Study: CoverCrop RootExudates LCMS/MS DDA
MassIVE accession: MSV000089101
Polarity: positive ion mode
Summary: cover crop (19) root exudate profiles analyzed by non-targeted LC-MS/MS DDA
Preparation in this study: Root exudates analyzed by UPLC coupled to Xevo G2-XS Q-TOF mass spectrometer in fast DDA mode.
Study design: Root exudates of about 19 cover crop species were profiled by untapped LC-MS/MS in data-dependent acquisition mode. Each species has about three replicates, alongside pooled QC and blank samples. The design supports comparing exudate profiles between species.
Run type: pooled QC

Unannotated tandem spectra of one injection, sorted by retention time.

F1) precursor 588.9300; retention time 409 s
strong (>30%): 114.091 184.174 196.169 228.154 341.245 352.785 459.878 491.906 516.401 516.913 523.398 523.901 579.942 580.442

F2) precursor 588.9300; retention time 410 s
strong (>30%): 114.096 184.170 198.152 210.150 297.257 460.374 466.869 516.416 516.909 517.421 579.946 580.448
medium (5-30%): 341.245 523.383

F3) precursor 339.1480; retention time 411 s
strong (>30%): 83.091 85.012 91.065 109.102 117.085 124.083 132.051 137.102 148.085 248.232 258.194 278.253 295.155 322.221

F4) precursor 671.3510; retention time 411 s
strong (>30%): 120.081 226.181 265.118
medium (5-30%): 146.060 247.108 266.122 371.232 490.291 491.295
weak (<5%): 121.085 198.192 227.185 248.120 472.284

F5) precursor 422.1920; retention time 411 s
strong (>30%): 99.044 114.091 135.114 175.163 203.182 224.154 253.201 265.116 307.142 307.153 352.803 362.239 365.202 386.253

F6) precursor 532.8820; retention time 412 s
strong (>30%): 114.090 170.156 184.173 196.168 198.154 228.167 268.215 323.247 341.245 346.791 431.843 524.288
medium (5-30%): 415.962 524.791

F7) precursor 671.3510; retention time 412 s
strong (>30%): 226.180 265.118
medium (5-30%): 120.081 146.060 247.104 266.121 490.292 491.297
weak (<5%): 227.186 247.117 299.143 345.257 371.227 472.278

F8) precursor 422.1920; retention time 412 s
strong (>30%): 99.045 114.089 121.100 133.099 147.108 189.176 201.179 307.131 320.181 349.195 375.221 392.310 404.338 404.350

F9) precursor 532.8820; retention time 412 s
strong (>30%): 114.093 115.095 196.170 265.111 268.211 284.231 324.762 397.305 398.315 403.822 460.371 488.877 504.268 524.281

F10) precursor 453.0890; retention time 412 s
strong (>30%): 149.024 207.065 229.048 265.107
medium (5-30%): 171.005 208.068 230.050 266.112
weak (<5%): 150.026 189.059

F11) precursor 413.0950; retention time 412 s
strong (>30%): 149.023 189.054 297.039
medium (5-30%): 207.065 298.042 355.080
weak (<5%): 121.030 150.027 190.058 281.045 356.085

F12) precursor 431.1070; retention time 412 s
strong (>30%): 149.023 207.065 297.040
medium (5-30%): 150.028 189.054 208.068 265.107 355.081
weak (<5%): 121.030 190.058 266.111 298.047 356.084

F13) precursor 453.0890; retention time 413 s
strong (>30%): 149.023 207.065 229.047 265.107
medium (5-30%): 171.005 208.069 230.050 266.110
weak (<5%): 150.028

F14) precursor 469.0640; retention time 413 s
strong (>30%): 100.112 100.121 114.085 114.092 147.078 192.114 207.067 210.155 213.200 228.165 230.119 248.227 277.196 326.299

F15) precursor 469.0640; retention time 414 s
strong (>30%): 114.091
medium (5-30%): 149.020 182.161 185.070 195.140 207.063 232.221 234.145 259.128 265.111 285.247 333.268 342.288 413.385

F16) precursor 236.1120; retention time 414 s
strong (>30%): 221.120
medium (5-30%): 208.112 220.111 222.121
weak (<5%): 206.099 220.121 222.136

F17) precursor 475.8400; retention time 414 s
strong (>30%): 114.093 166.122 228.159 296.248
medium (5-30%): 100.111 111.049 196.172 210.149 220.183 266.217 268.214 277.228 346.786 403.330

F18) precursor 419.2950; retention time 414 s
strong (>30%): 114.090 114.098 138.125 196.168
medium (5-30%): 96.083 166.120 166.129 180.141 209.164 210.152 220.189 228.154 262.164 419.291

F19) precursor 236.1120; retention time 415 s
strong (>30%): 221.120
medium (5-30%): 208.111 220.111 222.125
weak (<5%): 206.095 208.121

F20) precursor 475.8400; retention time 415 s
strong (>30%): 114.091 114.097 166.124 196.170 228.160 229.049 253.227 268.215 276.730 322.251
medium (5-30%): 210.157 220.184 323.244 341.239

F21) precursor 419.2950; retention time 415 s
strong (>30%): 100.114 114.092 155.128 166.124
medium (5-30%): 96.081 182.157 196.173 210.149 213.198 220.184 227.177 309.261 323.247 370.336

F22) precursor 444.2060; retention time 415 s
strong (>30%): 100.115 107.089 114.096 147.053 147.061 190.155 196.168 209.162 251.083 258.020 305.272 321.266 340.128 411.329

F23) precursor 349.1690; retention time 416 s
strong (>30%): 119.047 158.968 261.181 331.185
medium (5-30%): 86.986 121.968 148.120 159.124 168.002 187.150 189.047 189.058 289.113 302.105

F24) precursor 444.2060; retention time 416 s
strong (>30%): 87.050 99.041 100.114 114.094 133.095 147.059 149.024 157.071 228.183 287.164 304.761 353.908 363.268 393.215

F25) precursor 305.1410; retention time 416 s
strong (>30%): 117.081 129.019 139.005 141.029 166.124 171.119 206.119 247.136
medium (5-30%): 69.003 105.043 109.109 111.014 112.972 157.104

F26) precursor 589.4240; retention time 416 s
strong (>30%): 338.271 437.343 483.345
medium (5-30%): 210.147 319.271 320.263 322.245 370.260 373.230 397.310 436.348 465.329 568.353 580.470

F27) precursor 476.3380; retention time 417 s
strong (>30%): 114.090 114.099
medium (5-30%): 100.116 166.127 209.169 228.159 268.211 268.728 290.244 290.756 326.289 340.273 346.796 418.061

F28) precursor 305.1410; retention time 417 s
strong (>30%): 111.007 114.090 120.086 129.021 138.998 139.005 161.142 171.118 217.125 246.229
medium (5-30%): 112.017 139.076 213.195 225.080

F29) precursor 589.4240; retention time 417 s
strong (>30%): 210.149 228.160 339.268 366.262 381.304 437.329 454.330 471.247 481.873 483.338 516.410 516.932 558.327 580.939

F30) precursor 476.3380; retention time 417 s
strong (>30%): 114.089 114.096 166.123 210.151 211.153 220.189 283.243 397.306
medium (5-30%): 100.113 190.173 228.166 265.241 266.229 268.216

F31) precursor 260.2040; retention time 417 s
strong (>30%): 91.060 135.104 160.117 161.124 161.131 163.142 174.132 189.149 217.186 231.112 245.135 245.211
medium (5-30%): 175.138 230.099

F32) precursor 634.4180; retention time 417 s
strong (>30%): 309.322 343.155 446.230 454.168 459.183 488.297 502.687 526.380 535.148 555.917 586.746 609.882 616.345 617.235

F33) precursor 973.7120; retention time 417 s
strong (>30%): 973.705
weak (<5%): 136.124 317.063 543.290 561.711 656.869 683.123 697.077 785.668 891.979 936.532 952.062 957.402 968.799

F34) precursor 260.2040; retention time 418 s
strong (>30%): 91.057 105.073 133.103 145.071 150.129 175.134 189.152 202.069 204.087 216.176 217.192 219.106 230.195 245.121

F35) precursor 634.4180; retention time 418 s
strong (>30%): 136.088 207.117 225.030 284.211 350.170 377.764 384.230 413.239 463.195 470.310 481.275 516.322 530.322 534.847

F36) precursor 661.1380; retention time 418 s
strong (>30%): 237.077 339.197
medium (5-30%): 133.019 210.125 467.283 539.089 540.933 566.860 567.081 584.080 589.348 621.152 631.890 644.352

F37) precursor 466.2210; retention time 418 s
strong (>30%): 99.039 99.047 114.095 209.145 210.147 252.192 265.121 303.253 333.208 336.239 378.205 394.186 448.341 449.316

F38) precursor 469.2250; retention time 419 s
strong (>30%): 114.090 117.061 129.050 133.067 135.078 213.196 320.123 335.098 351.257 371.231 381.308 392.113 409.310 428.248

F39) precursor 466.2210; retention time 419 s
strong (>30%): 99.044 134.067 151.120 221.938 247.179 256.136 332.162 425.253 447.266
medium (5-30%): 89.060 129.054 222.084 253.173 265.234

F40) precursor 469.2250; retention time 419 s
strong (>30%): 81.069 99.050 114.098 149.105 172.129 177.111 195.138 267.141 295.212 297.257 315.205 329.224 347.132 424.239

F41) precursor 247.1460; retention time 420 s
strong (>30%): 124.089 205.093 233.122
medium (5-30%): 81.071 95.019 119.088 121.102 124.082 137.100 159.089 189.067 191.085 201.131 232.112

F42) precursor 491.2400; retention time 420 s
strong (>30%): 114.092 193.049 197.124 245.154 256.206 264.120 265.236 276.723 309.141 392.131 427.232 431.196 473.223
medium (5-30%): 327.299

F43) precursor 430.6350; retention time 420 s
strong (>30%): 114.088 210.153 213.200
medium (5-30%): 100.113 114.096 121.070 138.129 149.022 182.157 184.164 227.129 244.141 254.213 390.317

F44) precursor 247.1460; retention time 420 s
strong (>30%): 105.070 124.092 131.089 157.104 191.075 191.083 232.125 233.113 233.123
medium (5-30%): 91.052 120.084 149.089 190.086 214.107

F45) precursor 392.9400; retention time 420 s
strong (>30%): 114.096 138.130 239.183
medium (5-30%): 114.086 141.115 147.117 148.118 182.161 197.089 220.189 248.189 295.051 326.279 376.173

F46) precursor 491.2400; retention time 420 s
strong (>30%): 114.096 193.044 241.078 259.141 306.178 313.231 331.281 340.760 379.246 382.141 409.139 445.214 446.269 474.264

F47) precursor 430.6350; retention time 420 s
strong (>30%): 114.090 149.030 217.176
medium (5-30%): 100.120 155.139 166.125 196.164 207.072 213.199 220.187 265.111 303.130 351.214 391.210

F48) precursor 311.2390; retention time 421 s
strong (>30%): 100.113 166.152 166.159 166.168 194.155
medium (5-30%): 83.086 93.075 109.101 111.084 121.096 149.140 167.156 227.094 253.092

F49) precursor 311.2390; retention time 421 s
strong (>30%): 166.161 194.155
medium (5-30%): 98.097 100.110 100.118 121.100 149.129 149.137 167.160 229.174 229.185 257.053 265.180 284.985

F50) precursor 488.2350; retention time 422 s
strong (>30%): 99.048 114.090 114.098 144.083 149.021 149.034 191.077 207.064 265.106 331.207

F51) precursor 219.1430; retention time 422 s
strong (>30%): 121.103 203.144
medium (5-30%): 91.057 105.069 119.088 131.091 133.102 135.081 145.101 145.110 161.134 173.096 188.120 204.148

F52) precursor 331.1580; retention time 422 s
strong (>30%): 116.070 117.074 271.246
medium (5-30%): 270.247 272.253
weak (<5%): 74.065 102.057 140.108 162.117 215.149 229.235 250.185 270.256 272.238

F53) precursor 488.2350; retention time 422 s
strong (>30%): 99.046 149.025 207.068 232.179 265.108 390.206

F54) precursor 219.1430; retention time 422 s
strong (>30%): 119.085 121.102 203.145
medium (5-30%): 105.068 105.075 107.087 133.100 133.108 147.116 161.148 187.114 204.139 204.149 217.094

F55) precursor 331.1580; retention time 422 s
strong (>30%): 116.071 117.073 271.247
medium (5-30%): 272.252
weak (<5%): 118.073 270.237 270.248 291.161

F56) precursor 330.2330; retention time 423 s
strong (>30%): 116.071 270.243
medium (5-30%): 271.247
weak (<5%): 74.060 117.075

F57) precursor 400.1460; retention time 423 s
strong (>30%): 382.163
medium (5-30%): 112.116 137.063 147.077 202.125 222.046 283.162 284.157 315.156 339.108 354.243 383.152 383.170 383.187

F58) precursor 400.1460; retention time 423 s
strong (>30%): 382.155 382.169 383.165
medium (5-30%): 98.061 135.087 240.238 255.107 276.100 282.150 283.150 319.198 359.174 359.224 360.213

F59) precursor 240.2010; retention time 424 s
strong (>30%): 95.086 109.099 109.106 183.175
medium (5-30%): 57.071 71.090 81.068 81.074 83.088 85.102 123.124 165.172 210.129 211.139

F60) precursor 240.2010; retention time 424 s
strong (>30%): 57.071 71.087 81.071 85.101 95.083 95.090 109.102 183.174
medium (5-30%): 67.054 67.060 83.084 97.101 123.121 210.118

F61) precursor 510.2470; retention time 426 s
strong (>30%): 207.067 265.112 481.086 490.232
medium (5-30%): 99.043 227.197 247.064 262.722 299.127 407.086 421.340 482.094

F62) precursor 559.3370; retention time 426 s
strong (>30%): 336.252 354.265 453.333
medium (5-30%): 237.188 265.181 308.253 308.268 355.266 382.259 407.330 435.320 454.337 481.328 499.340

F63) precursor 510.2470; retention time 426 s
strong (>30%): 207.067 265.106 481.087 490.234 491.250
medium (5-30%): 135.082 149.027 151.075 244.124 275.182 299.125 407.075 407.095 490.756

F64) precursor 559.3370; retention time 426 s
strong (>30%): 336.253 354.265 453.331 454.338
medium (5-30%): 72.082 118.087 237.186 265.182 308.259 382.262 407.327 435.326 481.338 499.342

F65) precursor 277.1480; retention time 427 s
strong (>30%): 81.071 81.077 93.070 137.061
medium (5-30%): 91.052 109.061 121.102 133.109 138.065 157.104 201.048 234.129 241.168 263.184

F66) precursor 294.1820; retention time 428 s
strong (>30%): 137.060
medium (5-30%): 81.072 109.066
weak (<5%): 79.054 95.089 107.085 111.043 111.051 119.089 125.061 151.075 161.096

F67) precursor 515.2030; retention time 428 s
strong (>30%): 114.094 259.144 275.193 305.259 315.174 321.174 431.296 487.235 487.264
medium (5-30%): 141.069 149.021 265.109 322.183 378.323

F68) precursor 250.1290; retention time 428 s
strong (>30%): 235.136
medium (5-30%): 222.127 234.129 236.140
weak (<5%): 79.059 109.065 124.092 165.075 207.113 220.112 221.119 221.132

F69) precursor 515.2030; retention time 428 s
strong (>30%): 99.046 248.167 296.762 311.166 342.234 343.261 385.206 393.312 457.278 465.790 487.259 487.274 488.726 507.281

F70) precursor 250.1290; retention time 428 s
strong (>30%): 235.134
medium (5-30%): 221.123 222.128 236.141
weak (<5%): 68.994 138.058 220.113 220.125 223.135 234.125

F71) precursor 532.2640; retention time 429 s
strong (>30%): 99.045 202.110 473.012

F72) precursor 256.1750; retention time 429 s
strong (>30%): 185.122 199.137
medium (5-30%): 70.066 145.094 170.095 171.104 184.111 184.122 186.117 198.128 208.112 213.145 227.072 227.096

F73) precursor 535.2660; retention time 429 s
strong (>30%): 69.075 89.067 97.994 309.101 343.165 371.265 378.321 411.209 450.453 475.205 489.251 491.233 491.275 517.282

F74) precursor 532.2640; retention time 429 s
strong (>30%): 95.090 99.042 189.101 444.296

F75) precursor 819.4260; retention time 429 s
strong (>30%): 819.430
weak (<5%): 114.092 338.240 425.198 425.211 523.348 552.253 570.243 570.264 674.217 705.407 707.422 800.384 806.465

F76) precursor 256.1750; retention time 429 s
strong (>30%): 185.119 199.130 199.140 213.155
medium (5-30%): 88.072 147.047 159.117 171.101 184.114 186.128 198.124 199.149 212.140 226.157

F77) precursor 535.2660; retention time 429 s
strong (>30%): 115.100 142.063 207.066 267.117 280.178 296.254 311.664 333.319 360.260 368.205 395.278 441.159 486.282 507.274

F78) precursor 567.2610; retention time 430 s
strong (>30%): 146.061 203.083
medium (5-30%): 147.072 156.143 182.087 184.138 239.104 282.112 293.132 327.128 329.187 347.226 558.770 567.262

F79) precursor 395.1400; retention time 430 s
strong (>30%): 107.091 123.087 155.000 155.021 173.101 217.069 258.090 304.197 314.196 334.293 336.196 351.200 355.145 378.031

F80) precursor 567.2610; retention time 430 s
strong (>30%): 146.060 203.079 203.091 567.265
medium (5-30%): 118.068 156.139 175.085 184.136 204.085 256.973 282.105 282.115 433.685 539.280

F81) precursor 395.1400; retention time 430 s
strong (>30%): 121.102 123.017 140.109 149.100 153.099 181.110 213.145 213.192 226.179 239.218 288.198 309.111 337.150 350.199

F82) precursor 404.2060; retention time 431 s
strong (>30%): 129.103 146.062 261.158
medium (5-30%): 84.080 114.093 118.076 147.072 149.027 220.143 224.199 257.132 290.158 291.158 347.188

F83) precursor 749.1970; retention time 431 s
strong (>30%): 749.207
weak (<5%): 178.089 320.258 389.291 482.106 573.914 605.321 643.788 653.706 726.479 732.294 732.341 734.451 739.822

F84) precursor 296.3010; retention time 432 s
strong (>30%): 72.080

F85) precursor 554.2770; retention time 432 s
strong (>30%): 299.129
medium (5-30%): 89.056 114.089 133.088 135.078 149.027 257.125 291.147 437.258 437.301

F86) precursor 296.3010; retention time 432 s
strong (>30%): 72.082

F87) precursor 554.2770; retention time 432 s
strong (>30%): 99.044 299.128
medium (5-30%): 89.065 133.083 207.067 256.037 277.210 299.146 300.131 343.172 397.321 409.174 437.233 455.259

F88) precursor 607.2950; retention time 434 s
strong (>30%): 279.134
medium (5-30%): 70.065 146.060 215.118 243.113 245.128 259.108 280.137 329.185 367.164 379.165 396.192 424.186
weak (<5%): 156.139

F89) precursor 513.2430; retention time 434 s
strong (>30%): 342.243
medium (5-30%): 129.108 144.071 175.028 195.007 215.089 282.133 292.274 295.158 323.159 336.252 413.301 443.256 492.242

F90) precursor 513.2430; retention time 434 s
strong (>30%): 195.009 342.238 342.257
medium (5-30%): 135.087 171.018 215.087 265.108 296.163 323.149 401.198 481.099 492.765 493.756 496.319

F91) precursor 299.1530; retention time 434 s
strong (>30%): 95.090 186.132 225.137 244.144
medium (5-30%): 133.092 162.140 175.153 179.077 202.129 208.084 218.193 255.187 283.318 284.243
